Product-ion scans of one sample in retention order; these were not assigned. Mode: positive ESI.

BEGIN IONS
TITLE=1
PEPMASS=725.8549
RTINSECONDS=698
706.4877 100
706.1541 86
438.2892 50
706.8243 47
409.2713 45
467.3134 44
447.2958 40
707.1579 39
496.3339 38
380.2501 37
679.4629 36
389.2553 33
505.3335 30
621.4195 30
467.8107 26
554.3733 24
175.1367 24
409.7704 24
563.3766 23
525.3537 21
117.0951 20
438.7947 20
END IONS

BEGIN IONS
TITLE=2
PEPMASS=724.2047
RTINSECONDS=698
721.1635 100
720.8290 76
721.4982 68
706.1528 52
447.2962 40
706.4891 38
467.3110 38
505.3362 37
679.4615 36
438.2903 32
621.4210 31
721.8352 31
496.3335 30
117.0958 29
389.2534 29
409.2703 28
525.3525 28
563.3745 28
380.2460 27
186.1287 22
175.1366 21
313.2029 20
END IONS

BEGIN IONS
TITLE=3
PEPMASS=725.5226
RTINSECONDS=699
706.4896 100
706.1562 100
447.2968 91
409.2694 84
438.2939 83
467.3129 79
525.3546 77
706.8218 75
679.4611 74
496.3328 69
117.0959 62
621.4193 61
380.2492 59
505.3347 56
563.3790 55
389.2551 55
438.7923 55
175.1378 55
496.8320 48
186.1289 39
583.3978 38
467.8149 38
END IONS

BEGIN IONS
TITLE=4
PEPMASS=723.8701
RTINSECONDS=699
721.1641 100
720.8279 94
721.5002 94
467.3141 83
409.2698 79
389.2545 75
447.2956 74
438.2913 73
621.4208 71
496.3338 70
505.3386 67
679.4635 67
563.3775 60
706.1526 57
525.3559 56
117.0964 53
706.4885 50
496.8354 49
467.8163 46
175.1383 44
525.8535 42
157.1269 41
END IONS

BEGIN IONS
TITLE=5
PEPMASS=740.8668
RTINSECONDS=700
489.3239 100
431.2833 90
737.5007 88
496.3330 86
460.3048 85
438.2911 79
447.2937 79
117.0962 78
467.3106 78
409.2709 73
389.2553 70
518.3450 69
373.2425 65
679.4610 63
433.2792 62
723.4924 62
547.3672 59
489.8275 58
563.3788 57
175.1372 56
505.3365 56
402.2632 54
END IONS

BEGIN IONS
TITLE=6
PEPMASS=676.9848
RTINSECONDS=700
175.1368 100
424.2744 75
431.2822 72
525.3522 72
482.3168 71
505.3280 70
117.0962 66
621.4104 63
157.1285 63
402.2632 60
674.2043 59
438.2973 58
233.1803 58
447.2975 57
563.3684 57
409.2715 56
554.3700 55
417.2649 55
555.3679 55
540.3635 53
87.0498 52
133.0930 52
END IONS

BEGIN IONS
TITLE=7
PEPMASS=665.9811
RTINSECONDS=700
663.4430 100
562.3730 94
175.1378 87
505.3400 81
417.2632 78
438.2874 77
475.3095 76
555.3659 73
637.4170 73
226.9559 69
533.3501 69
177.1141 63
133.0896 63
504.3289 63
117.0975 61
591.3978 61
663.9540 60
664.4407 56
359.2242 55
490.3132 54
432.2782 53
503.3168 49
END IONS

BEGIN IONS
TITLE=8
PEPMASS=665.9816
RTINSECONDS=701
117.0962 100
533.3485 93
663.4478 75
504.3322 75
468.3146 71
438.2886 69
525.3478 68
519.3334 67
563.3762 64
417.2616 63
467.3093 61
226.9546 59
475.3058 59
663.6907 57
233.1763 55
380.2489 53
175.1359 53
439.2850 50
133.0914 50
562.3755 49
623.4044 49
511.3426 48
END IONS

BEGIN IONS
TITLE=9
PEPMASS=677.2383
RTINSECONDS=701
554.3751 100
117.0959 94
467.3090 90
175.1374 84
496.3260 84
518.3437 74
526.3425 74
497.3242 71
525.3530 70
438.2845 67
505.3288 67
467.8134 65
89.0643 65
402.2693 64
621.4103 63
460.3018 62
389.2463 60
115.0798 55
555.3603 55
233.1810 53
409.2639 53
584.3908 52
END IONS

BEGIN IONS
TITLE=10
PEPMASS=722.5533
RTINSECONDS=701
467.3112 100
409.2681 96
438.2896 93
447.2939 90
496.3313 83
679.4597 69
563.3796 66
621.4219 64
389.2530 64
175.1363 62
117.0958 62
380.2496 62
505.3340 61
438.7932 57
525.3523 56
554.3718 51
467.8159 43
186.1273 42
720.8275 40
351.2272 34
409.7695 34
496.8370 31
END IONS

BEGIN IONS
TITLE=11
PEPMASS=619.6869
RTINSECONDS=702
438.2942 100
467.3071 74
617.4103 73
554.3704 69
377.2203 63
525.3508 61
496.3323 60
447.2970 59
583.3976 50
380.2477 50
431.2754 50
490.3343 47
389.2510 44
525.8564 44
175.1393 42
216.9264 40
519.3318 39
409.2613 37
438.7941 36
555.3690 35
609.3844 35
489.3238 34
END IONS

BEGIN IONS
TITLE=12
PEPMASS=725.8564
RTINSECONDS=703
438.2913 100
447.2954 88
409.2698 83
496.3300 81
679.4616 80
467.3106 78
505.3358 72
525.3538 66
389.2535 58
621.4199 58
563.3749 55
380.2488 54
467.8136 48
117.0955 48
554.3747 47
438.7933 46
496.8332 43
409.7720 42
186.1287 41
175.1373 37
554.8745 37
525.8521 35
END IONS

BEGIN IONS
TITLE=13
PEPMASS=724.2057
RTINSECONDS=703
447.2946 100
438.2904 99
679.4634 90
621.4212 82
467.3118 80
505.3359 79
117.0957 73
409.2688 72
496.3310 70
563.3777 69
175.1369 62
389.2545 60
525.3534 57
380.2495 51
467.8112 43
496.8335 43
680.4625 39
554.3752 37
233.1777 36
186.1278 35
409.7714 34
157.1072 33
END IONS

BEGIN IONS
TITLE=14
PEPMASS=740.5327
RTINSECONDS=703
737.4998 100
438.2902 98
431.2819 96
117.0951 86
489.3231 85
467.3102 84
409.2689 83
460.3042 78
447.2927 78
518.3472 74
175.1371 72
621.4218 72
433.2801 72
547.3657 70
679.4626 68
665.4448 64
525.3545 62
723.4838 61
402.2605 60
576.3889 59
505.3363 59
380.2483 59
END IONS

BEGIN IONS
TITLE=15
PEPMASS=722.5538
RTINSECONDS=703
438.2899 100
409.2704 93
447.2940 89
467.3114 88
679.4623 82
496.3322 74
117.0961 72
505.3360 67
621.4178 66
563.3773 65
389.2526 57
525.3519 55
380.2499 53
496.8336 52
467.8124 51
554.3741 48
175.1363 45
438.7921 41
186.1290 39
233.1786 31
409.7712 31
351.2271 28
END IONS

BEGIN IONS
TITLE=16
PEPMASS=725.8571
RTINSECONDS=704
409.2706 100
438.2920 98
467.3127 98
447.2950 90
679.4623 82
496.3341 77
621.4223 69
505.3361 66
389.2542 65
563.3786 63
525.3559 63
117.0962 56
380.2488 56
554.3740 52
467.8141 50
175.1376 44
438.7932 42
496.8353 38
409.7719 37
525.8558 37
583.3976 34
680.4679 34
END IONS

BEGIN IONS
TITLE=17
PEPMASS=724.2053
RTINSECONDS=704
467.3117 100
447.2954 96
438.2916 90
679.4635 85
409.2706 82
621.4191 79
563.3787 78
505.3377 77
389.2538 76
380.2496 66
525.3549 65
496.3321 63
117.0957 62
175.1373 59
438.7931 54
186.1286 52
467.8147 46
554.3741 44
496.8342 43
351.2314 35
233.1797 35
583.3975 34
END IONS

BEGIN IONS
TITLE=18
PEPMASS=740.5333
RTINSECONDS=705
489.3259 100
467.3128 94
496.3332 85
117.0957 82
737.5032 81
518.3477 79
438.2918 75
447.2955 74
431.2831 74
547.3659 74
460.3037 70
409.2701 68
723.4888 66
402.2617 65
563.3782 63
679.4653 63
175.1370 61
99.0863 58
665.4460 56
505.3368 56
433.2803 56
491.3217 51
END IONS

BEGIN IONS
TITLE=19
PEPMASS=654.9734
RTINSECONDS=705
652.4429 100
591.3824 74
133.0920 72
497.3264 65
504.3290 63
446.2878 62
175.1366 61
511.3367 59
115.0811 58
652.6938 58
526.3413 56
475.3107 56
569.3779 56
555.3635 55
548.3557 54
99.0851 52
540.3671 52
651.9290 48
431.2831 48
606.9034 47
81.0372 45
226.9568 45
END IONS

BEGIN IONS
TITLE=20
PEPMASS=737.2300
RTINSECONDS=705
467.3130 100
460.3044 96
409.2701 93
431.2834 91
489.3243 80
438.2899 75
496.3358 74
117.0966 70
402.2618 64
547.3669 63
447.2952 63
175.1374 61
621.4211 61
433.2778 58
375.2391 57
389.2546 57
491.3232 57
518.3442 56
505.3370 56
723.4911 55
380.2502 52
563.3766 51
END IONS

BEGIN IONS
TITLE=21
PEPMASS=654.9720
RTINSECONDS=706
651.4384 100
438.2912 95
652.7029 93
439.2824 85
453.2984 78
424.2790 77
467.3125 75
460.3018 73
497.3265 73
540.3519 71
651.9479 71
446.2929 69
482.3156 69
504.3293 68
447.2906 67
395.2554 65
569.3908 64
505.3251 64
402.2698 63
151.0917 63
642.4318 62
652.9564 62
END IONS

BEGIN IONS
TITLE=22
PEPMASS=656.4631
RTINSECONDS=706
175.1389 100
504.3340 100
133.0908 99
424.2737 97
453.3004 92
467.3133 90
497.3269 88
475.3136 85
496.3372 81
447.2900 77
395.2587 76
117.0962 76
489.3239 72
431.2854 71
511.3372 68
598.4044 67
389.2527 66
577.8787 65
425.2738 64
157.1290 62
403.2500 62
606.3979 62
END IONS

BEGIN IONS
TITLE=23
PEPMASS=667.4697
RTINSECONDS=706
665.9630 100
496.3379 84
117.0959 59
496.8344 55
525.3535 55
554.3762 54
438.2879 51
371.2460 47
467.3109 47
226.9550 45
621.4279 45
409.2729 43
373.2405 43
525.8580 41
460.2996 40
554.8735 38
313.2032 37
431.2886 37
563.3749 37
562.3729 36
612.4202 36
489.3328 34
END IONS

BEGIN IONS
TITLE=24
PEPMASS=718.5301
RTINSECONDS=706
447.2964 100
467.3128 97
505.3372 80
621.4195 80
679.4656 79
389.2545 77
438.2903 77
409.2710 74
175.1375 71
117.0962 69
563.3802 68
496.3345 67
525.3527 62
714.9789 53
380.2504 49
351.2293 42
554.3747 42
186.1279 40
157.1262 39
99.0857 35
233.1779 35
467.8150 34
END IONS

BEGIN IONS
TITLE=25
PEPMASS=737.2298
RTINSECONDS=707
409.2741 100
489.3253 91
438.2890 85
467.3126 80
723.4912 74
117.0958 72
433.2789 70
496.3343 68
679.4641 65
460.3069 65
547.3656 64
518.3463 63
402.2632 62
431.2845 62
621.4239 58
505.3372 56
447.2959 55
525.3568 53
563.3772 53
554.3794 52
175.1385 51
373.2412 50
END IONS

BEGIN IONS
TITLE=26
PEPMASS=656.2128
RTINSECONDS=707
409.2738 100
373.2437 99
511.3389 96
447.2947 90
431.2804 85
482.3188 85
525.3542 79
651.4264 75
489.3249 72
424.2782 71
505.3286 71
133.0903 70
395.2535 70
233.1768 69
467.3102 69
410.2604 68
554.3741 67
569.3736 66
621.4168 63
175.1395 62
117.0972 61
504.3255 61
END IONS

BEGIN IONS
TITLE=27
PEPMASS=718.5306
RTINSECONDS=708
447.2953 100
117.0960 89
438.2921 88
679.4656 78
389.2536 78
563.3802 76
175.1371 75
467.3120 73
505.3366 72
621.4223 71
525.3557 60
496.3361 58
409.2708 54
380.2502 49
714.9849 48
186.1296 46
233.1788 36
157.1264 36
496.8343 35
99.0862 32
467.8132 32
351.2307 30
END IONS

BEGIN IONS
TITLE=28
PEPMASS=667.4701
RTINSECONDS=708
665.9589 100
496.3322 100
525.3552 93
409.2729 78
389.2502 72
447.2939 68
585.3768 65
583.3958 63
525.8600 56
467.8149 56
554.3734 56
496.8394 55
117.0959 53
438.2925 52
431.2809 50
621.4196 50
402.2608 48
226.9567 48
380.2476 47
504.3303 46
467.3085 46
388.2472 43
END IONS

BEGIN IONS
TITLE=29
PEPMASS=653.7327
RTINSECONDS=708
453.2981 100
482.3162 97
505.3353 97
467.3127 92
525.3536 90
438.2929 90
175.1362 90
540.3576 80
424.2788 77
403.2546 77
402.2669 75
651.9354 75
454.2901 74
563.3740 73
447.2902 71
512.3328 70
621.4181 67
496.3262 67
374.2330 64
584.3961 63
650.4213 63
605.9056 63
END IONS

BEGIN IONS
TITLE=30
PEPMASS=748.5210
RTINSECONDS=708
725.8364 100
725.5026 90
726.1700 65
726.5068 35
726.8399 16
745.1849 12
744.8437 9
745.8439 9
745.5109 8
727.1711 6
END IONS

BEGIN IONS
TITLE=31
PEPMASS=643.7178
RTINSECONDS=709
640.4178 100
497.3268 81
641.4327 74
562.3755 72
117.0973 70
482.3161 70
489.3205 70
641.9252 69
504.3295 63
395.2509 61
640.9161 60
598.3958 60
417.2642 55
431.2806 54
467.3109 51
511.3393 50
533.3569 49
525.3556 48
540.3589 47
628.4171 47
518.3442 46
641.6938 46
END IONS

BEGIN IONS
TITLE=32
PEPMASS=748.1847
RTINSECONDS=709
725.8348 100
725.4990 83
726.1690 78
726.5042 43
745.1793 18
744.8481 17
726.8408 16
745.5176 15
744.5087 9
745.8489 7
727.1714 6
746.1884 4
END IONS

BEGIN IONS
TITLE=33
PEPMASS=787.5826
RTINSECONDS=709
117.0960 100
737.5059 58
467.3085 57
533.3490 55
496.3324 51
463.2869 48
417.2643 47
475.3041 44
446.2936 42
175.1376 41
525.3467 41
438.2939 41
621.4099 41
562.3721 40
679.4618 40
504.3356 40
389.2554 39
725.8358 37
725.4958 36
591.8901 36
740.5092 36
753.5087 35
END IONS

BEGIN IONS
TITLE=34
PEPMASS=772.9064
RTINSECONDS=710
725.8351 100
726.1702 63
725.5029 59
453.2983 34
726.5043 33
496.3394 32
117.0972 32
511.3384 30
424.2742 26
569.3831 26
447.2956 25
438.2921 25
467.3123 25
482.3211 23
175.1371 22
233.1778 22
540.3604 21
679.4617 20
366.2410 18
563.3811 18
482.8148 18
395.2572 18
END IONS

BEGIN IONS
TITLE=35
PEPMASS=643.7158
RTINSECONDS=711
446.2899 100
641.4368 100
640.4171 90
504.3306 83
117.0950 81
482.3164 74
640.9217 67
496.3315 66
424.2759 64
380.2478 63
512.3345 62
438.7880 61
540.3589 61
490.3183 59
467.3139 58
438.2911 58
475.3060 57
497.3229 56
518.3506 55
554.8830 55
562.8708 55
511.3434 53
END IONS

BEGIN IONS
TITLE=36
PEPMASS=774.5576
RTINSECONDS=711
725.5023 100
725.8365 98
726.1702 89
482.3220 62
380.2500 52
467.3132 42
767.5237 42
453.2980 41
737.5045 40
424.2743 36
511.3380 35
477.3086 35
117.0962 34
540.3658 33
438.2933 31
496.3311 30
679.4635 29
409.2706 29
175.1378 29
447.2959 29
569.3781 28
726.5054 27
END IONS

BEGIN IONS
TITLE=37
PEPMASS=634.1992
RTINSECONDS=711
226.9550 100
631.4084 76
630.6830 64
158.9690 63
117.0956 59
99.0889 51
438.2939 51
489.3177 46
475.3108 42
630.9276 39
90.9831 38
496.3372 36
511.8445 36
380.2476 36
518.3464 36
554.8730 35
525.8525 35
526.3495 35
487.3297 34
504.3295 33
461.2950 33
519.8279 32
END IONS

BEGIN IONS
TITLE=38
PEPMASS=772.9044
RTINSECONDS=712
725.8374 100
725.5010 77
117.0961 75
726.1696 65
438.2959 58
511.3382 48
767.5206 48
679.4695 45
482.3161 43
175.1393 41
453.3028 41
419.2645 41
621.4288 35
409.2734 35
380.7496 35
233.1780 33
99.0855 32
186.1281 32
569.3781 31
424.2769 31
395.2540 31
737.5059 31
END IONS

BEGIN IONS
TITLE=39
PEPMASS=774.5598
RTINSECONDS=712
725.8397 100
725.5055 97
482.3217 59
726.1711 58
438.2976 51
511.3380 43
117.0967 42
767.5139 41
467.3131 41
453.2958 39
409.2707 38
395.2560 38
505.3371 37
540.3567 36
726.4979 36
563.3792 36
447.3004 35
186.1284 34
569.3790 32
679.4630 32
525.3561 31
175.1380 28
END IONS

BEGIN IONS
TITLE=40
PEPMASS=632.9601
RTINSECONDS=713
631.4090 100
226.9565 98
158.9696 74
489.3239 73
424.2743 61
630.4348 56
505.3338 53
482.3196 49
157.1239 46
511.3427 44
453.3017 44
554.3746 40
630.6675 40
490.3205 39
540.3529 39
432.2682 39
438.2929 39
389.2513 39
417.2688 39
467.3119 38
402.2635 37
548.3620 37
END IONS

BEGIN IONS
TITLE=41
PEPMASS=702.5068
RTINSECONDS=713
226.9578 100
461.2958 88
117.0953 77
698.9554 76
115.0795 64
533.3604 61
569.3840 57
699.9652 56
562.3708 56
505.3227 55
447.2963 53
679.4597 52
526.3477 52
497.3153 50
403.2525 50
388.2469 48
699.4597 45
621.4122 45
389.2525 45
700.4645 44
233.1770 43
366.2314 43
END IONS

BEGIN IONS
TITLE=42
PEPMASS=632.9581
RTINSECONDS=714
226.9535 100
631.4056 87
117.0954 57
438.2926 49
489.3205 44
496.3294 41
402.2678 39
540.3584 39
482.3066 38
475.3088 37
490.3092 37
554.3673 36
467.3083 35
468.2976 35
519.3281 35
175.1348 34
505.3339 33
583.3911 33
460.3113 33
233.1771 32
606.9068 32
377.2120 32
END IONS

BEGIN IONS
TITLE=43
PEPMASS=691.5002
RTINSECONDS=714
688.9651 100
689.4563 99
689.2070 90
117.0957 48
175.1371 48
688.4644 42
689.7109 42
467.3065 39
177.1153 35
613.4047 35
425.2566 34
621.4085 34
612.4153 34
438.2901 33
461.2940 32
577.8897 32
468.2977 32
87.0484 31
483.3063 30
157.1272 29
677.4580 29
555.3583 29
END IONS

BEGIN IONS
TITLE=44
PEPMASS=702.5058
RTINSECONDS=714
117.0960 100
226.9537 71
175.1353 64
699.4492 55
681.9605 53
380.2441 50
699.9592 48
115.0795 44
670.4521 42
569.3802 40
424.2769 38
682.2057 38
467.3094 37
526.3502 37
374.2349 36
583.3957 36
700.2167 36
598.4009 36
438.2913 35
519.3331 35
700.4663 35
431.2737 33
END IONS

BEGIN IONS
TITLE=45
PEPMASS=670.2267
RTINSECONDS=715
667.1981 100
667.4493 75
666.9448 57
667.6968 33
667.9521 18
656.1937 14
656.4328 11
226.9521 10
666.7050 10
158.9677 8
668.2014 7
117.0955 7
447.2903 7
656.6913 6
496.3325 6
655.9449 6
591.3926 6
666.8771 6
446.2829 6
157.1263 5
621.4182 5
667.7927 5
END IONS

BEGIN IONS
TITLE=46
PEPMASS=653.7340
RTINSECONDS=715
438.2886 100
496.3304 90
634.1714 87
554.3674 75
409.2654 73
389.2467 63
447.2814 63
525.3456 62
639.3967 60
634.4245 58
349.1855 54
633.9262 53
505.3214 52
563.3620 51
467.3114 51
175.1356 50
621.4036 49
438.7918 48
460.3049 48
612.4111 48
650.4319 46
518.3451 43
END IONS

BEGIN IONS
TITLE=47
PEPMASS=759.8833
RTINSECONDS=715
117.0949 100
447.2916 91
679.4540 91
438.2873 86
489.3204 85
467.3096 81
460.3012 80
740.5059 80
99.0848 76
518.3403 73
737.5014 73
433.2780 70
175.1360 68
402.2607 65
431.2783 64
157.1255 61
409.2672 61
547.3560 61
233.1776 60
496.3240 59
665.4330 57
491.3187 55
END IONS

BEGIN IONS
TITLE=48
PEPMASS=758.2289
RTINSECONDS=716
117.0955 100
438.2852 94
505.3290 91
467.3103 88
380.2483 80
157.1259 72
431.2797 72
409.2665 72
525.3501 72
460.2981 70
447.2982 70
460.8029 68
679.4556 67
737.5016 66
563.3710 63
518.3392 61
409.7707 60
99.0858 60
402.2609 54
489.3184 53
621.4161 53
157.1058 51
END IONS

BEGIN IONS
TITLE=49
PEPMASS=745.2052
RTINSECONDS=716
725.8335 100
725.4961 99
726.1648 55
726.4986 37
438.2911 23
409.2684 22
467.3080 20
737.4961 17
525.3497 16
447.2927 15
726.8411 14
679.4605 14
496.3312 13
621.4163 13
438.7921 13
741.5161 12
186.1256 12
467.8058 12
117.0959 11
409.7695 10
563.3742 10
554.3757 10
END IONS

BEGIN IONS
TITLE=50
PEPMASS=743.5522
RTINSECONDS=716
740.5042 100
740.8401 68
740.1716 66
725.8306 58
725.4969 57
741.1738 31
726.1653 28
467.3106 20
409.2667 17
496.3304 17
447.2901 16
679.4612 15
621.4194 15
438.2864 14
175.1366 14
737.4990 14
741.5054 14
525.3514 13
389.2523 13
496.8342 12
563.3733 11
117.0952 10
END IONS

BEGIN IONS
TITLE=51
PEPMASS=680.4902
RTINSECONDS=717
677.9556 100
678.2026 99
678.4525 84
677.4086 75
677.4587 53
678.7018 51
677.2219 48
677.7096 41
678.4133 40
497.3164 33
391.2389 32
504.3192 27
233.1793 27
468.8005 25
424.2708 24
526.3432 24
117.0961 22
496.3255 22
175.1359 22
133.0887 21
468.3009 21
645.1806 21
END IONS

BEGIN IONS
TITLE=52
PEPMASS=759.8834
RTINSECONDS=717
460.3002 100
525.3572 83
431.2820 83
737.5027 81
496.3320 78
467.3083 77
402.2630 72
447.2924 71
380.2480 70
438.2907 69
117.0957 66
518.3429 65
679.4597 64
489.3193 59
505.3370 59
99.0851 58
723.4858 58
175.1368 56
389.2534 55
409.2698 54
157.1265 50
186.1275 49
END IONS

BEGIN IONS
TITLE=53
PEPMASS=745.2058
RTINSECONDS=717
725.4971 100
725.8309 91
726.1693 60
467.3107 45
438.2891 35
409.2685 28
505.3358 26
447.2913 25
726.5018 24
525.3474 24
737.5019 23
496.3323 23
554.3683 22
679.4593 20
380.2482 20
389.2511 19
117.0943 19
438.7924 19
621.4174 18
351.2262 18
233.1788 16
467.8114 16
END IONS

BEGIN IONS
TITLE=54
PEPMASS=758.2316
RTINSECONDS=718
117.0954 100
467.3102 73
438.2887 70
175.1373 68
489.3241 67
447.2948 56
433.2787 53
431.2803 50
402.2598 48
157.1282 46
518.3428 44
737.5012 44
409.2668 44
496.3308 44
679.4599 43
563.3730 42
380.2497 42
375.2377 41
723.4792 41
373.2451 41
233.1770 39
460.3048 38
END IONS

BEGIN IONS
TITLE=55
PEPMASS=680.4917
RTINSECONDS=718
678.2047 100
677.4106 83
678.4579 81
677.4559 73
678.7056 60
677.2188 53
677.7084 53
678.4113 51
117.0958 47
676.9655 46
678.9508 44
526.3439 35
417.2643 32
677.9652 32
504.3310 32
175.1361 32
432.2769 31
454.2975 31
99.0851 30
461.2926 29
468.2963 29
395.2513 29
END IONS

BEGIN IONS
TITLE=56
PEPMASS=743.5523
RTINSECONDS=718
740.5098 100
725.4976 65
740.1718 63
725.8334 61
740.8423 49
438.2912 43
467.3088 40
525.3524 35
737.5089 34
741.1688 32
447.2917 32
679.4574 31
563.3773 30
621.4174 27
726.1682 26
505.3330 25
389.2526 24
438.7891 24
409.2694 23
496.3324 22
175.1370 22
117.0968 22
END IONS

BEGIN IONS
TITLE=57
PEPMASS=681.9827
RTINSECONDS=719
504.3320 100
577.3782 99
446.2892 89
548.3616 87
678.4584 87
569.3741 86
99.0858 83
447.2949 81
468.3028 81
526.3425 80
511.8447 76
606.3934 75
482.3147 70
388.2463 69
606.9016 69
591.3958 68
511.3369 68
584.3875 68
664.4391 67
497.8311 67
89.0634 64
483.3094 63
END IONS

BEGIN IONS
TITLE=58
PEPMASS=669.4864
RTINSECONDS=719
667.4499 100
666.9495 97
666.4587 95
667.1986 88
666.2078 80
666.7105 71
667.6990 46
665.9536 44
226.9540 25
667.9515 24
175.1383 17
117.0952 15
475.3047 14
157.1295 14
446.2912 14
667.1071 14
637.4205 14
402.2530 13
439.2802 12
554.3656 12
656.4501 12
504.3365 12
END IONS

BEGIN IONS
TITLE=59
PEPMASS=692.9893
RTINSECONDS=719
157.1274 100
691.4777 89
606.3984 78
482.3199 77
540.3592 75
233.1793 75
409.2684 62
417.2659 59
175.1362 57
438.2878 57
453.2901 54
389.2492 53
455.2892 51
505.3334 50
526.3497 50
599.3868 50
380.2495 49
373.2275 49
177.1172 48
468.3007 48
410.2615 48
467.3175 47
END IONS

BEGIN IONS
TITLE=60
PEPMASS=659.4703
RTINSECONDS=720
656.4457 100
656.1908 80
655.9432 70
656.6919 50
656.9467 26
645.1838 21
644.9333 18
645.4312 15
409.2646 13
525.3555 12
657.2037 11
380.2516 9
554.3739 9
496.3289 9
475.3070 9
175.1375 8
157.1248 8
226.9544 8
496.8358 7
424.2752 7
569.3727 6
216.9271 6
END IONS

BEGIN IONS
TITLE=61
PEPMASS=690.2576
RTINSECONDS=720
670.4507 100
670.9529 66
670.6967 65
117.0957 64
438.2916 46
395.2529 44
671.4572 44
424.2701 40
460.3052 40
511.3330 40
157.1273 39
175.1383 38
540.3596 37
489.3217 35
447.2937 34
433.2787 34
402.2608 34
583.3917 34
482.3150 33
688.7120 33
467.3149 32
678.4615 32
END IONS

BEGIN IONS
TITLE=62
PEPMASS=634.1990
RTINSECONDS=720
226.9534 100
525.3506 77
438.2913 77
409.2671 74
467.3105 69
496.8329 59
496.3339 57
158.9669 54
380.2505 52
554.3756 49
402.2659 48
467.8133 48
609.3800 46
460.3029 44
461.2928 44
519.3375 43
490.3169 43
175.1374 41
410.2685 40
577.3802 40
583.3898 40
117.0961 39
END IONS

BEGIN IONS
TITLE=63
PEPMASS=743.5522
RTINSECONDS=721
438.2900 100
740.5066 94
467.3094 79
447.2949 77
505.3362 76
737.5038 72
496.3335 70
679.4625 67
175.1373 63
409.2705 62
525.3517 61
621.4214 59
380.2501 53
389.2523 53
563.3770 51
467.8121 47
117.0949 46
554.3735 46
740.1768 43
409.7724 42
725.5010 42
496.8335 41
END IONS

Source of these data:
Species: Mus musculus
MS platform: impact
Preparation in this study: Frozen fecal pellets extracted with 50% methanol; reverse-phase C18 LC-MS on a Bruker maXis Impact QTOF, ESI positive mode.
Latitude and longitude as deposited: 32.84 N, 117.26 W
Method: LC-MS C18 positive ESI, maXis Impact
Extract: 50% methanol
Infection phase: post
Health: Chagas disease (infected)
Time: day 7 post-infection
Treatment: Trypanosoma cruzi infection (CL+Luc)
Material: feces
MassIVE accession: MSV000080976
